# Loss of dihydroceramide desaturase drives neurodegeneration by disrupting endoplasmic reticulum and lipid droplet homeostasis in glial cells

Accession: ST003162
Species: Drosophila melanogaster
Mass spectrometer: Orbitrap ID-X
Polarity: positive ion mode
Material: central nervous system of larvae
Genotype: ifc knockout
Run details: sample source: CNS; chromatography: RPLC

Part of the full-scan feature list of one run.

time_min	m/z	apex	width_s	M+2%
18.61	758.569	1.2e6	2	-
18.61	732.554	9.1e5	2	-
18.61	690.507	3.6e5	2	-
18.61	788.544	2.4e5	1	-
18.73	531.408	5.0e5	2	-
18.73	576.465	2.4e5	2	-
18.80	590.548	4.4e5	5	6
18.80	531.408	3.5e5	2	-
18.81	652.671	2.1e6	8	9
18.81	568.566	1.9e6	5	-
18.81	565.567	1.8e6	8	7
18.81	666.687	1.6e6	8	11
18.81	610.624	1.2e6	8	9
18.81	623.620	3.2e5	7	-
18.81	638.656	3.0e5	9	11
18.82	776.554	7.4e5	8	13
18.82	587.549	2.6e5	9	-
18.82	732.590	1.1e7	7	12
18.82	819.695	2.4e5	7	18
18.83	754.572	1.9e6	7	12
18.83	833.710	2.7e5	6	14
18.84	861.531	2.4e5	8	-
19.04	1173.336	5.1e5	5	90
19.05	1146.325	5.0e5	5	102
19.07	758.606	9.7e5	6	13
19.08	774.601	1.1e6	6	13
19.33	596.598	3.5e5	7	-
19.37	684.203	3.3e7	6	51
19.37	712.234	1.4e6	5	42
19.37	740.265	3.1e5	6	47
19.37	685.231	2.3e5	4	-
19.65	1247.355	4.0e5	6	103
19.65	1220.344	3.2e5	5	-
19.77	760.621	1.1e6	6	13
19.77	782.603	2.5e5	6	13
19.79	680.703	6.8e5	7	11
19.79	593.598	6.4e5	7	9
19.79	694.718	5.4e5	7	12
19.79	638.656	3.7e5	8	12
20.17	1322.375	4.1e5	6	67
20.17	1321.374	3.0e5	5	-
20.17	1295.363	3.4e5	5	75
20.18	1294.363	2.6e5	5	-
20.28	758.222	1.8e7	5	60
20.28	785.232	2.2e6	5	50
20.28	786.253	6.8e5	5	49
20.28	814.284	2.3e5	5	55
20.35	698.255	2.7e5	5	41
20.45	624.629	8.5e5	6	10
20.62	1395.392	2.8e5	5	-
20.64	1369.382	2.8e5	5	83
20.85	647.459	1.6e7	5	11
20.85	764.574	1.5e6	9	14
20.86	752.565	2.3e5	11	-
20.98	1362.942	5.8e5	6	35
21.00	809.484	3.9e5	6	-
21.05	832.240	3.2e6	5	63
21.05	859.251	8.9e5	5	54
21.08	1388.957	4.5e5	6	-
21.15	786.700	3.5e5	6	14
21.15	699.595	2.6e5	6	12
21.15	800.716	2.6e5	6	16
21.64	906.259	6.9e5	5	68
21.64	933.270	4.7e5	5	67
21.82	840.686	7.6e5	6	18
21.82	839.666	2.8e5	6	-
21.83	812.655	9.9e5	5	18
21.84	853.682	2.3e5	6	-
22.12	790.692	2.4e5	11	-
22.16	980.278	4.6e5	6	77
22.16	1007.288	3.8e5	6	75
22.48	766.692	3.7e5	6	-
22.48	794.723	3.1e5	5	19
22.51	792.708	7.1e5	7	-
22.53	820.738	5.7e5	7	17
22.57	818.723	9.6e5	7	-
22.57	823.678	2.3e5	7	17
22.57	846.754	7.1e5	7	20
22.61	1054.296	8.2e5	5	87
22.61	1081.307	5.5e5	5	92
22.61	1095.322	2.3e5	5	90
22.67	844.739	4.6e5	9	-
22.69	872.770	3.3e5	10	-
22.74	870.754	2.9e5	6	-
22.74	880.718	3.2e5	5	24
22.95	1128.315	1.3e6	5	108
22.95	1155.325	8.6e5	5	94
22.95	1169.341	3.5e5	5	105
22.96	794.723	5.5e5	5	15
22.96	822.752	3.9e5	6	17
23.01	848.769	1.2e6	6	18
23.01	825.694	3.7e5	6	18
23.01	904.832	2.3e5	5	23
23.01	820.739	1.5e6	5	-
23.01	890.817	3.7e5	5	-
23.03	851.710	3.6e5	6	19
23.04	846.754	1.7e6	6	-
23.04	874.785	1.5e6	6	20
23.04	916.832	4.1e5	5	25
23.04	930.848	3.0e5	5	-
23.10	872.770	5.9e5	6	-
23.11	900.801	4.3e5	7	23
23.21	1202.333	1.5e6	5	-
23.21	1231.344	9.5e5	6	-
23.21	1244.361	4.0e5	6	75
23.23	1229.344	8.7e5	6	-
23.23	1233.343	3.9e5	6	29
23.23	1243.360	3.4e5	6	-
23.39	822.754	5.1e5	5	16
23.39	850.783	4.0e5	5	18
23.41	848.770	1.4e6	5	-
23.41	876.800	1.1e6	5	21
23.41	918.848	3.6e5	4	21
23.41	853.725	2.8e5	5	18
23.41	932.864	2.4e5	4	25
23.44	874.786	1.1e6	5	-
23.44	902.817	8.2e5	6	23
23.44	1303.363	6.8e5	5	-
23.44	879.741	2.4e5	5	18
23.45	1277.353	1.7e6	5	77
23.45	1276.353	1.3e6	5	-
23.45	1317.379	2.7e5	5	-
23.64	1381.382	4.2e5	5	-
23.65	1350.371	1.0e6	5	-
23.66	1377.381	5.6e5	5	-
23.66	1391.397	2.4e5	6	-
23.66	1382.382	2.4e5	5	-
23.76	904.832	3.7e5	5	23
23.77	876.801	4.3e5	5	-
23.78	902.817	2.7e5	5	-
23.82	1451.401	3.5e5	5	-
23.83	1424.390	6.2e5	4	-
23.83	1452.402	5.4e5	5	93
23.97	1498.408	3.3e5	5	-
